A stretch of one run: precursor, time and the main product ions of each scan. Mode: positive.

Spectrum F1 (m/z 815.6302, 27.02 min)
591.5650|1.000;
357.2193|0.927;
771.5435|0.576;
265.1618|0.568;
727.5922|0.518;
309.2333|0.409;
353.3952|0.302;
177.1636|0.289;
441.2957|0.224;
507.4611|0.220;
397.2768|0.188;
683.6924|0.165;
592.4639|0.161;
485.3474|0.160;
639.4465|0.133;
772.5911|0.127;
529.4118|0.123;
621.2897|0.116;
459.4775|0.114;
595.4290|0.111;
401.2225|0.110;
327.1956|0.101

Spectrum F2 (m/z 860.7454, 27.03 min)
841.6501|1.000;
842.6826|0.519;
843.6865|0.198;
844.7178|0.055;
591.4992|0.050;
339.3049|0.046;
353.2436|0.044;
265.1694|0.042;
309.2537|0.040;
383.3517|0.036;
221.1762|0.030;
441.3517|0.026;
397.2693|0.025;
797.6070|0.024;
753.5440|0.023;
177.2053|0.021

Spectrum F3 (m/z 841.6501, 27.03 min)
591.4310|1.000;
753.6606|0.714;
339.2393|0.674;
797.6274|0.658;
309.2533|0.572;
383.1097|0.541;
353.3208|0.473;
221.2018|0.367;
397.2321|0.357;
592.5653|0.308;
265.2012|0.292;
441.2836|0.281;
485.5042|0.252;
709.6353|0.237;
295.3493|0.218;
754.5840|0.213;
798.7113|0.180;
503.2960|0.172;
529.4072|0.169;
823.5214|0.165;
533.6084|0.158;
621.6531|0.155

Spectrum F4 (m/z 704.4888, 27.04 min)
563.5477|1.000;
564.5457|0.284;
561.6575|0.118

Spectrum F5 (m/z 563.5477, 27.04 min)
561.6279|1.000;
233.2669|0.717;
135.1811|0.493;
149.0840|0.289;
121.1114|0.262;
123.1090|0.216;
151.1576|0.170;
313.3726|0.139;
165.1967|0.127;
221.2426|0.098;
177.1318|0.082;
234.2655|0.052;
490.5207|0.048;
471.6734|0.046;
139.1769|0.045;
507.6014|0.043;
195.1811|0.043;
487.6507|0.042;
209.2601|0.032;
293.3183|0.031;
201.2038|0.031;
150.0984|0.030

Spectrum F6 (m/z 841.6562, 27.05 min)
591.4440|1.000;
383.2690|0.729;
339.3473|0.698;
265.2892|0.597;
309.2650|0.504;
797.5248|0.501;
753.5308|0.426;
397.3439|0.383;
221.1208|0.343;
353.2783|0.341;
441.3821|0.317;
485.3844|0.265;
621.5399|0.234;
709.7484|0.224;
798.7155|0.210;
503.4498|0.195;
754.5191|0.178;
603.5151|0.164;
735.4163|0.154;
691.4370|0.146;
577.5447|0.141;
384.3484|0.121

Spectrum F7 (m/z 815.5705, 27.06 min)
313.2698|1.000;
591.4092|0.951;
357.2900|0.863;
727.5562|0.623;
771.6155|0.568;
309.3300|0.534;
265.1801|0.495;
221.2439|0.376;
353.2613|0.366;
177.1382|0.349;
397.3439|0.341;
485.3973|0.304;
441.3527|0.279;
547.5059|0.265;
573.4598|0.199;
267.2537|0.180;
728.5970|0.171;
311.3156|0.168;
621.3504|0.154;
223.1870|0.140;
595.5220|0.135;
400.8660|0.134

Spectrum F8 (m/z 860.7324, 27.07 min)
841.6086|1.000;
842.6314|0.444;
843.6850|0.168;
591.4581|0.054;
844.7529|0.048;
309.2385|0.039;
353.2910|0.036;
383.2619|0.035;
339.3209|0.033;
265.1992|0.029;
397.2647|0.026;
221.1213|0.026;
797.5694|0.022

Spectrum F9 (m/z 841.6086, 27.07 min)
591.4217|1.000;
339.3846|0.740;
383.3027|0.699;
797.6118|0.527;
265.3051|0.489;
353.3550|0.489;
309.1885|0.469;
397.3115|0.434;
753.5666|0.407;
177.1674|0.310;
221.2285|0.281;
485.3329|0.228;
441.2763|0.210;
381.4615|0.198;
577.6063|0.187;
754.6359|0.186;
798.6945|0.175;
573.3409|0.173;
621.5302|0.171;
709.7200|0.167;
735.3804|0.157;
665.6871|0.151

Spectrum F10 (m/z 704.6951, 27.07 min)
563.6193|1.000;
564.6420|0.343;
561.5818|0.195;
562.5413|0.083

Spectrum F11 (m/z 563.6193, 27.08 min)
561.5801|1.000;
251.3129|0.677;
239.2707|0.264;
307.3243|0.213;
123.1236|0.096;
313.2867|0.078;
219.2528|0.048;
139.1814|0.045;
293.3650|0.042;
308.2710|0.035;
191.2377|0.030;
231.1967|0.028;
295.3680|0.026;
181.1650|0.025;
125.0935|0.024;
507.7979|0.023;
471.6874|0.023;
136.1176|0.023;
490.4841|0.020

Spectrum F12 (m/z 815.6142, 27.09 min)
591.5444|1.000;
357.3046|0.929;
397.2778|0.674;
265.1414|0.667;
771.5050|0.622;
727.5896|0.562;
309.3318|0.472;
353.4116|0.439;
177.1846|0.434;
221.1774|0.413;
507.4294|0.245;
441.4597|0.225;
485.4260|0.207;
683.4954|0.192;
551.6583|0.156;
595.5396|0.149;
709.5872|0.148;
223.1851|0.148;
772.5950|0.147;
592.5757|0.146;
573.3742|0.145;
728.6370|0.140

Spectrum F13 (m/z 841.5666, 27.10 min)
591.4139|1.000;
797.6301|0.487;
221.1334|0.470;
309.2732|0.466;
383.3030|0.464;
339.3174|0.412;
353.2748|0.378;
265.2372|0.358;
397.3874|0.301;
753.5373|0.298;
441.4293|0.276;
177.1529|0.231;
621.7260|0.201;
592.4282|0.188;
798.7310|0.178;
647.3644|0.174;
754.6285|0.157;
573.4158|0.152;
529.4383|0.143;
337.3942|0.142;
485.3297|0.139;
577.4753|0.130

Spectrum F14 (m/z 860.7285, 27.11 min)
841.5896|1.000;
842.6074|0.452;
843.6235|0.188;
591.4633|0.056;
844.7798|0.051;
309.3210|0.039;
265.1375|0.037;
383.2654|0.035;
339.3633|0.032;
353.2975|0.029;
397.2189|0.023;
797.6235|0.022;
441.2552|0.021

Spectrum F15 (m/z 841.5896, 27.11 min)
591.5682|1.000;
797.5901|0.553;
383.3262|0.549;
309.3547|0.516;
339.4014|0.499;
265.0589|0.473;
353.3438|0.454;
753.6304|0.397;
397.2277|0.357;
221.1169|0.231;
441.2981|0.228;
798.6733|0.223;
177.2190|0.206;
754.6802|0.194;
592.5655|0.161;
337.3274|0.156;
529.3011|0.149;
485.4388|0.132;
577.6879|0.124;
647.5904|0.123;
293.2920|0.122;
621.7162|0.122

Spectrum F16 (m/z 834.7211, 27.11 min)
815.6483|1.000;
816.6119|0.427;
817.5910|0.122;
591.4639|0.052;
357.2771|0.051;
313.2643|0.038;
309.3272|0.037;
265.1753|0.032;
353.2352|0.032;
818.6255|0.026;
221.1858|0.026;
397.1802|0.026;
441.3806|0.024;
771.6378|0.022;
177.2009|0.022

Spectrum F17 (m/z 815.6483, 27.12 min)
591.3749|1.000;
357.2396|0.879;
313.3476|0.661;
771.5272|0.604;
727.5731|0.523;
265.3122|0.445;
397.3701|0.398;
309.2839|0.378;
353.3484|0.375;
441.3434|0.327;
485.3476|0.323;
177.1031|0.298;
221.2152|0.293;
683.6618|0.266;
551.5962|0.249;
592.4331|0.234;
507.5533|0.216;
728.6748|0.177;
772.5974|0.166;
797.6202|0.131;
219.2654|0.126;
529.5076|0.121

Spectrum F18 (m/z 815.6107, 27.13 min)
357.2646|1.000;
313.3447|0.693;
591.4404|0.688;
309.2647|0.637;
353.2747|0.590;
727.5980|0.530;
771.4860|0.498;
397.3738|0.471;
221.1675|0.395;
265.2404|0.383;
177.2009|0.281;
485.2769|0.221;
441.3239|0.211;
728.5274|0.191;
595.6257|0.188;
592.5119|0.165;
267.2790|0.161;
311.3140|0.157;
551.6010|0.150;
358.1539|0.148;
683.5140|0.147;
269.2906|0.145

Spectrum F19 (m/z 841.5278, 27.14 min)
591.3950|1.000;
797.5893|0.660;
753.5949|0.478;
397.2439|0.459;
339.2417|0.446;
309.3487|0.434;
383.2000|0.421;
485.4181|0.397;
353.3392|0.374;
265.2318|0.339;
441.3846|0.314;
177.0931|0.301;
221.1986|0.260;
709.5963|0.204;
798.6323|0.180;
573.3587|0.153;
754.5811|0.149;
559.5024|0.148;
384.3297|0.148;
547.3879|0.143;
415.4289|0.136;
603.4625|0.134

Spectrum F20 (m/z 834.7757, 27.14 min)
815.6848|1.000;
816.6687|0.446;
817.6134|0.141;
591.4672|0.057;
357.2881|0.048;
313.2556|0.046;
353.2117|0.036;
397.2762|0.035;
309.2944|0.035;
265.2556|0.031;
177.1381|0.025;
771.6639|0.024;
727.5840|0.023;
818.7542|0.021

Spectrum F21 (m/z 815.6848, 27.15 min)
591.4432|1.000;
357.2447|0.752;
727.6727|0.545;
771.5756|0.524;
309.3142|0.499;
441.3038|0.445;
265.2113|0.396;
353.3498|0.377;
397.4094|0.345;
177.1057|0.278;
592.5829|0.230;
595.4947|0.195;
772.5641|0.180;
529.2234|0.180;
503.5356|0.152;
485.2856|0.144;
507.4066|0.144;
728.6301|0.142;
463.5072|0.140;
358.2708|0.133;
683.5534|0.127;
311.3249|0.109

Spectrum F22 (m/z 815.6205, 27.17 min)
357.2996|1.000;
591.4564|0.975;
313.2774|0.724;
771.6512|0.720;
727.4725|0.552;
265.2470|0.536;
309.3278|0.507;
353.2931|0.444;
397.2286|0.401;
221.2021|0.368;
441.2811|0.326;
507.5944|0.241;
358.4148|0.231;
485.3428|0.218;
772.7516|0.203;
595.5901|0.202;
592.3387|0.191;
621.3129|0.181;
683.6758|0.168;
314.3454|0.163;
529.4723|0.160;
639.5886|0.156

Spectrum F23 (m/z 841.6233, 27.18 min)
591.4189|1.000;
339.3097|0.556;
383.3363|0.538;
797.6530|0.487;
265.3052|0.405;
309.3499|0.391;
397.3085|0.357;
353.3015|0.321;
753.6257|0.318;
221.2208|0.293;
177.1492|0.284;
485.2790|0.275;
441.3247|0.252;
709.4840|0.201;
592.5212|0.199;
577.6533|0.157;
337.3826|0.156;
573.3260|0.147;
559.3520|0.140;
754.6768|0.133;
647.6631|0.128;
798.7823|0.128

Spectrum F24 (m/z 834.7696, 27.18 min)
815.6603|1.000;
816.6227|0.447;
817.5642|0.133;
357.3560|0.054;
591.4031|0.045;
353.2638|0.034;
265.2482|0.034;
309.2825|0.031;
397.3109|0.026;
727.6068|0.025;
441.2983|0.024;
818.6989|0.023;
177.1935|0.022;
221.1295|0.021

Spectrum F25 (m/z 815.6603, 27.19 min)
357.2833|1.000;
591.5742|0.916;
313.3058|0.682;
727.6331|0.563;
771.5341|0.557;
353.2657|0.462;
221.1989|0.452;
309.2166|0.396;
177.2017|0.376;
265.2485|0.329;
397.3171|0.321;
441.3028|0.249;
485.3431|0.230;
683.6545|0.201;
728.6326|0.169;
772.5694|0.168;
529.3627|0.162;
592.5397|0.142;
621.2381|0.142;
533.2677|0.136;
797.5164|0.130;
595.5781|0.130

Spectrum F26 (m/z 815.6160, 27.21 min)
591.4466|1.000;
357.2011|0.960;
313.2393|0.870;
309.3170|0.773;
727.4855|0.682;
771.6074|0.647;
265.2010|0.584;
353.3624|0.486;
221.2245|0.473;
397.2249|0.465;
177.2110|0.404;
441.3886|0.362;
772.7288|0.314;
639.5598|0.297;
551.6373|0.263;
485.4033|0.253;
797.3233|0.252;
621.4251|0.233;
573.3583|0.212;
592.5486|0.196;
595.6019|0.191;
269.2222|0.164

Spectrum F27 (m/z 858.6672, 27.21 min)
841.5786|1.000;
842.5703|0.385;
839.6538|0.111;
591.4637|0.061;
353.3596|0.043;
383.3845|0.040;
309.2482|0.037;
397.4102|0.033;
753.6185|0.032;
265.1848|0.029;
441.3196|0.029;
221.2314|0.025

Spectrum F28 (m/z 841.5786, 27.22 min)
591.4359|1.000;
797.6950|0.570;
353.2737|0.567;
397.3810|0.566;
383.3650|0.527;
265.3017|0.500;
339.3350|0.476;
309.1441|0.470;
753.5865|0.394;
441.2184|0.369;
177.2026|0.316;
221.2449|0.268;
621.5618|0.199;
754.8420|0.185;
340.3773|0.181;
267.1661|0.181;
709.6119|0.162;
485.3174|0.138;
295.2354|0.137;
557.5549|0.135;
603.3156|0.134;
573.4216|0.131

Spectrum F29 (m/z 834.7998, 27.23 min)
815.6026|1.000;
816.6135|0.458;
817.6505|0.134;
357.2626|0.054;
591.4881|0.051;
313.3530|0.042;
353.2980|0.036;
265.2771|0.034;
309.1663|0.033;
818.7253|0.029;
397.2692|0.025;
727.6849|0.025;
771.5973|0.023;
221.1660|0.022;
441.2899|0.020

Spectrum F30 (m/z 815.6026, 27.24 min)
591.4094|1.000;
313.3854|0.921;
357.3183|0.886;
771.6553|0.750;
309.2056|0.574;
265.2537|0.492;
177.1997|0.479;
727.5856|0.454;
353.2530|0.437;
441.3924|0.372;
397.3505|0.370;
221.2311|0.328;
683.5187|0.237;
592.4622|0.230;
709.4380|0.217;
529.3256|0.214;
595.7163|0.196;
728.6174|0.180;
533.3165|0.169;
772.6517|0.162;
311.3494|0.158;
485.3835|0.151

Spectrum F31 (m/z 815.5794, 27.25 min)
591.4372|1.000;
313.3258|0.962;
357.3812|0.775;
265.2837|0.699;
309.1877|0.689;
771.5728|0.671;
353.2623|0.665;
727.6326|0.561;
397.3922|0.552;
221.2220|0.444;
177.0985|0.438;
592.6091|0.370;
441.3198|0.359;
485.3350|0.309;
551.5058|0.290;
595.5101|0.270;
507.4893|0.230;
621.4863|0.193;
728.6735|0.187;
772.6104|0.176;
709.2520|0.163;
683.5754|0.152

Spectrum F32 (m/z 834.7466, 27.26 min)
815.6290|1.000;
816.6783|0.461;
817.6232|0.118;
357.3289|0.057;
591.5220|0.052;
313.3062|0.041;
309.3204|0.037;
265.1373|0.036;
353.3072|0.031;
397.2988|0.028;
441.3229|0.025;
177.2002|0.023;
818.6740|0.021;
727.4902|0.021

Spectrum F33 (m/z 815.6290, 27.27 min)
357.2526|1.000;
591.4678|0.790;
313.3798|0.689;
727.5744|0.619;
309.1982|0.583;
265.2263|0.567;
771.5590|0.488;
221.1753|0.438;
353.3416|0.428;
177.2231|0.393;
441.3028|0.391;
683.6210|0.260;
397.3117|0.257;
529.3978|0.232;
797.4926|0.209;
772.5984|0.208;
485.4332|0.193;
728.5606|0.185;
592.5633|0.181;
358.2015|0.179;
269.3111|0.161;
507.6584|0.153

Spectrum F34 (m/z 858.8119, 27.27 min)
841.6625|1.000;
842.6158|0.439;
839.6406|0.165;
840.8796|0.162;
591.4470|0.070;
309.1849|0.045;
339.2777|0.041;
353.1829|0.040;
265.2946|0.039;
843.6599|0.037;
397.3298|0.036;
383.3345|0.034;
221.1471|0.032;
753.4691|0.030;
441.3789|0.029;
797.7004|0.024;
177.1446|0.023;
529.4433|0.022

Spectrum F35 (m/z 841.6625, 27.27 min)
591.4576|1.000;
265.2463|0.393;
353.3846|0.381;
383.3232|0.363;
339.3156|0.357;
797.7275|0.318;
221.2830|0.312;
309.2174|0.296;
753.5187|0.287;
592.5963|0.256;
177.1946|0.243;
441.3848|0.239;
397.3221|0.238;
485.3262|0.164;
529.4457|0.162;
337.3840|0.154;
733.5818|0.129;
547.4549|0.121;
735.5209|0.116;
577.5679|0.112;
340.3597|0.111;
267.3163|0.108

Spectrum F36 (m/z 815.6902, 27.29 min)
591.5095|1.000;
313.2600|0.870;
771.4944|0.789;
357.3544|0.708;
309.2504|0.618;
727.5391|0.560;
265.1528|0.512;
353.2911|0.449;
397.3121|0.412;
441.3863|0.379;
177.2020|0.339;
485.4535|0.280;
221.2307|0.273;
683.5859|0.231;
772.5959|0.200;
507.5283|0.200;
311.3683|0.188;
595.5737|0.176;
592.4711|0.171;
529.4010|0.166;
728.5573|0.160;
551.4626|0.158

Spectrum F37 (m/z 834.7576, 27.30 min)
815.6304|1.000;
816.6149|0.412;
817.6019|0.123;
357.3827|0.056;
591.4006|0.045;
313.2975|0.043;
353.2864|0.034;
309.3207|0.030;
265.3177|0.030;
397.3911|0.025;
727.6309|0.024;
818.6784|0.024;
441.3854|0.024;
221.2542|0.024;
177.2302|0.020

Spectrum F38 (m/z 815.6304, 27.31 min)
357.1497|1.000;
591.5231|0.951;
771.5174|0.766;
353.3138|0.682;
313.2886|0.556;
309.3024|0.430;
727.6682|0.414;
221.1981|0.386;
265.1811|0.356;
397.3339|0.314;
503.4379|0.297;
595.4346|0.257;
441.2966|0.246;
772.6083|0.227;
577.4219|0.224;
639.6440|0.212;
592.5424|0.212;
507.4974|0.195;
485.4974|0.185;
358.2606|0.182;
547.4376|0.179;
551.7734|0.154

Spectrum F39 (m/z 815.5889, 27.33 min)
591.4078|1.000;
357.3315|0.807;
313.2958|0.669;
771.6567|0.530;
353.2963|0.505;
727.6846|0.500;
309.2775|0.478;
397.3608|0.440;
265.2781|0.373;
221.2016|0.346;
485.3452|0.281;
441.2527|0.278;
177.1386|0.271;
772.7436|0.218;
503.4850|0.205;
358.4280|0.202;
551.5964|0.199;
592.4601|0.148;
639.3957|0.145;
797.2428|0.142;
728.6368|0.131;
507.5441|0.130

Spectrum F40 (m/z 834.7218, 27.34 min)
815.5939|1.000;
816.6296|0.459;
817.6006|0.125;
357.2710|0.050;
591.4634|0.050;
309.3052|0.044;
313.3282|0.037;
353.2855|0.034;
265.1667|0.032;
397.3339|0.027;
818.7029|0.025;
221.2300|0.024;
727.4953|0.023;
771.5995|0.023

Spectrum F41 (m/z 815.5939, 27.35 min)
357.3431|1.000;
591.3718|0.953;
313.3273|0.750;
309.2644|0.647;
771.5660|0.625;
727.6108|0.616;
353.2512|0.573;
265.2643|0.484;
397.3212|0.479;
177.2032|0.470;
441.4268|0.394;
221.1624|0.315;
485.3370|0.240;
592.3945|0.235;
797.6958|0.194;
709.6973|0.170;
728.6970|0.169;
595.5246|0.166;
503.4559|0.165;
551.5925|0.154;
683.6706|0.147;
639.7280|0.145

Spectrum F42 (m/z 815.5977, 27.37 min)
357.2626|1.000;
591.3763|0.994;
313.3544|0.901;
771.5956|0.743;
309.1656|0.675;
265.2281|0.551;
177.1667|0.516;
221.1818|0.510;
727.6373|0.488;
353.1882|0.481;
397.3379|0.426;
441.3751|0.406;
551.5165|0.310;
485.3677|0.305;
507.4474|0.217;
772.5734|0.203;
683.5743|0.195;
592.3298|0.193;
797.3743|0.191;
311.2924|0.188;
529.4904|0.183;
595.6334|0.178

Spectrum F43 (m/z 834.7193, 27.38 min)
815.6268|1.000;
816.6046|0.428;
817.7090|0.133;
357.2746|0.052;
591.4343|0.050;
309.2491|0.047;
313.3626|0.042;
353.3743|0.039;
397.4332|0.030;
265.2578|0.029;
818.7155|0.026;
177.1189|0.025;
727.6158|0.023;
441.2527|0.022;
771.6203|0.021;
221.2811|0.021

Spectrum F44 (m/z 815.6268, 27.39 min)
591.5576|1.000;
313.3148|0.849;
357.2001|0.847;
309.2338|0.622;
771.5616|0.555;
265.1779|0.446;
353.3151|0.434;
727.5649|0.397;
397.3131|0.357;
177.1922|0.349;
221.2067|0.320;
441.2413|0.255;
772.7066|0.249;
485.3887|0.235;
507.5626|0.232;
595.4970|0.199;
358.3410|0.180;
728.5977|0.177;
683.6604|0.171;
551.5091|0.159;
797.4727|0.142;
529.4131|0.137

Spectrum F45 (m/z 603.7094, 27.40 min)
265.3315|1.000;
321.3344|0.575;
529.6118|0.275;
247.2619|0.271;
603.7092|0.230;
149.1316|0.119;
530.6495|0.113;
322.3908|0.107;
251.2966|0.098;
303.3478|0.085;
335.3749|0.081;
237.2880|0.052;
191.2474|0.049;
165.1807|0.046;
121.1049|0.045;
195.2121|0.044;
223.1937|0.041;
285.2277|0.036;
209.2312|0.035;
181.1241|0.033;
145.1184|0.031;
319.3143|0.027

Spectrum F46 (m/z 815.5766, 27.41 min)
357.2771|1.000;
591.4021|0.980;
313.2658|0.868;
771.6122|0.695;
353.1646|0.611;
309.3073|0.556;
265.2513|0.545;
727.6209|0.448;
177.2183|0.375;
441.3524|0.373;
397.2725|0.344;
772.7475|0.282;
709.4119|0.229;
221.1453|0.220;
592.4581|0.219;
529.3130|0.211;
621.5767|0.207;
551.5692|0.206;
797.4974|0.194;
595.6180|0.176;
485.3133|0.175;
401.4044|0.174

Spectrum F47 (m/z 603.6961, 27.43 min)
321.3397|1.000;
529.5314|0.600;
247.2873|0.473;
135.1000|0.381;
177.1069|0.203;
530.5613|0.161;
303.3700|0.144;
121.1444|0.129;
191.2087|0.118;
280.3431|0.094;
261.2457|0.079;
511.6684|0.078;
233.2238|0.077;
547.5919|0.062;
209.2418|0.058;
323.3305|0.053;
123.1664|0.049;
136.0904|0.039;
238.2520|0.034;
211.2711|0.034;
285.2795|0.032;
585.5834|0.031

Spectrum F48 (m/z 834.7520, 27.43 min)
815.7010|1.000;
816.6644|0.411;
817.6642|0.101;
357.2645|0.051;
591.5426|0.049;
309.2527|0.037;
313.1866|0.034;
353.2700|0.033;
265.1904|0.032;
818.5944|0.025;
221.1454|0.023;
397.2628|0.023;
727.6352|0.021

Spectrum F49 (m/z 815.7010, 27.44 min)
591.4460|1.000;
357.2742|0.954;
771.5408|0.942;
313.2358|0.738;
309.3143|0.665;
221.1836|0.610;
265.2863|0.580;
727.5443|0.553;
397.3096|0.516;
177.1762|0.457;
353.2507|0.447;
441.3856|0.342;
551.5342|0.278;
683.5149|0.247;
485.3413|0.235;
728.6985|0.221;
592.5136|0.206;
358.3914|0.190;
311.3724|0.178;
503.3770|0.163;
595.5908|0.161;
529.2574|0.155

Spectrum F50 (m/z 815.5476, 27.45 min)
591.4864|1.000;
357.2892|0.905;
313.3372|0.649;
727.6117|0.542;
353.2629|0.513;
265.2319|0.467;
309.3561|0.394;
771.6301|0.384;
397.3945|0.355;
177.1684|0.284;
441.3320|0.274;
795.6020|0.253;
485.3076|0.225;
595.6503|0.223;
529.4443|0.182;
551.5635|0.166;
772.7203|0.155;
728.4774|0.152;
639.5776|0.147;
573.3657|0.146;
709.4477|0.125;
533.4396|0.123

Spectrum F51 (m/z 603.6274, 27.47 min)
321.3953|1.000;
529.5996|0.531;
279.3488|0.437;
135.1503|0.270;
530.6616|0.167;
261.2857|0.155;
322.3942|0.155;
177.2269|0.127;
223.2615|0.109;
511.6026|0.104;
547.7589|0.102;
237.2828|0.067;
285.3533|0.063;
173.2229|0.057;
145.1645|0.049;
512.7755|0.047;
309.3121|0.045;
167.2039|0.043;
585.6589|0.041;
133.1357|0.040;
195.2505|0.040;
336.3252|0.038

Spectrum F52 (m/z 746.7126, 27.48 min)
591.6236|1.000;
589.6038|0.946;
590.5927|0.417;
592.6208|0.358

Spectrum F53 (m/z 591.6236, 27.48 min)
589.6212|1.000;
279.3354|0.235;
335.3263|0.165;
237.2845|0.141;
515.7225|0.064;
336.3591|0.053;
121.1112|0.044;
265.3105|0.039;
353.3649|0.038;
238.2001|0.037;
239.2910|0.036;
251.1749|0.034;
179.2319|0.031;
321.3271|0.028;
497.7121|0.026;
517.6849|0.024;
209.2109|0.020

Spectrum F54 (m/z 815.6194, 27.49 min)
591.4571|1.000;
357.2258|0.728;
771.5213|0.627;
309.2554|0.607;
177.1857|0.439;
397.3731|0.426;
727.5944|0.420;
353.2984|0.413;
221.2699|0.378;
265.1985|0.351;
485.3358|0.329;
795.5741|0.278;
592.6459|0.262;
796.7968|0.230;
267.2442|0.222;
441.2979|0.221;
529.4466|0.203;
595.6786|0.200;
772.5777|0.189;
573.3234|0.182;
269.2674|0.150;
399.2299|0.140

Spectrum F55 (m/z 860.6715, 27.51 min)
631.6900|1.000;
632.7045|0.414;
230.1786|0.288;
841.6349|0.222;
843.6401|0.094;
842.6707|0.092;
844.6744|0.035

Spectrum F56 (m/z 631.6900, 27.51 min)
261.2699|1.000;
335.2899|0.907;
336.3931|0.280;
191.2033|0.256;
557.7579|0.242;
354.3798|0.231;
575.7597|0.225;
631.6865|0.157;
539.6400|0.128;
177.1562|0.122;
205.0269|0.119;
337.3192|0.115;
575.1395|0.092;
558.5793|0.088;
153.0839|0.073;
351.1320|0.070;
537.7673|0.067;
426.4009|0.047;
195.0823|0.044;
181.1285|0.043;
522.9172|0.042;
275.2574|0.042

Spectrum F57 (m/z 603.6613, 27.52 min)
265.3033|1.000;
321.3276|0.643;
529.6808|0.434;
135.0874|0.384;
251.3004|0.208;
149.1274|0.188;
335.3461|0.171;
530.6701|0.162;
307.3694|0.124;
266.2574|0.109;
322.2843|0.081;
511.6686|0.080;
137.1578|0.079;
179.1996|0.066;
319.3485|0.055;
219.2632|0.053;
252.3155|0.052;
323.3790|0.048;
585.7787|0.048;
547.5099|0.044;
339.3903|0.040;
125.1541|0.035

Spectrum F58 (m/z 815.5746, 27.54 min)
591.4606|1.000;
357.3535|0.800;
265.1904|0.713;
313.2741|0.646;
397.3206|0.505;
309.3083|0.494;
771.5760|0.469;
795.5447|0.452;
353.2247|0.438;
177.1034|0.436;
727.6693|0.421;
221.1539|0.398;
485.3207|0.384;
507.4548|0.299;
639.6739|0.295;
772.7485|0.258;
355.3892|0.249;
441.3068|0.235;
796.5087|0.230;
683.4583|0.224;
573.4152|0.201;
797.5272|0.196

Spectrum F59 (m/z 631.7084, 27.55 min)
279.3085|1.000;
335.3810|0.467;
135.1319|0.124;
557.7476|0.105;
575.7156|0.079;
149.1241|0.078;
177.1834|0.078;
539.6888|0.049;
576.6794|0.045;
277.3345|0.044;
558.6306|0.040;
351.4303|0.037;
352.3930|0.031;
137.1587|0.028;
333.4152|0.024;
151.1784|0.024;
179.1981|0.022;
521.8191|0.020

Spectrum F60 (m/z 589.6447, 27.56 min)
515.6113|1.000;
135.0949|0.942;
149.1075|0.581;
121.1527|0.474;
516.6703|0.369;
219.1625|0.343;
123.1275|0.331;
177.1914|0.312;
163.1448|0.306;
165.2015|0.281;
151.1979|0.261;
191.2086|0.202;
179.2268|0.198;
497.5744|0.196;
336.3909|0.193;
353.3169|0.171;
136.1469|0.158;
533.6706|0.151;
167.1513|0.126;
181.2149|0.115;
275.3315|0.114;
333.3602|0.091

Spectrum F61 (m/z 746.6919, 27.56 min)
589.7093|1.000;
591.6125|0.374;
590.6548|0.354;
592.6359|0.117

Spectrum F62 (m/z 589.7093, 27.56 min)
279.3408|1.000;
335.3866|0.692;
251.2933|0.230;
121.0807|0.222;
293.3386|0.220;
265.3224|0.193;
516.6743|0.112;
533.6987|0.100;
179.2136|0.092;
262.3111|0.090;
209.1706|0.081;
307.3784|0.069;
497.6585|0.065;
353.3634|0.064;
321.3635|0.061;
191.0820|0.059;
317.3838|0.057;
220.2450|0.053;
205.2285|0.052;
151.1911|0.052;
517.7033|0.051;
195.1676|0.049

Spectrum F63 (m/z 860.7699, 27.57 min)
631.6408|1.000;
632.6268|0.430;
230.1470|0.304;
841.6072|0.132;
842.6120|0.059;
843.6719|0.055

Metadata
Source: Natrarchaeobius haloalkaliphilus
Acquired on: LTQ XL
Preparation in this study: Freeze-dried biomass extracted by modified Bligh-Dyer, redissolved in hexane:isopropanol:water, analysed by normal-phase HPLC-ion trap MS (LTQ XL).
Run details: material: archaeal biomass lipid extract; setting: hypersaline lake isolate
Project: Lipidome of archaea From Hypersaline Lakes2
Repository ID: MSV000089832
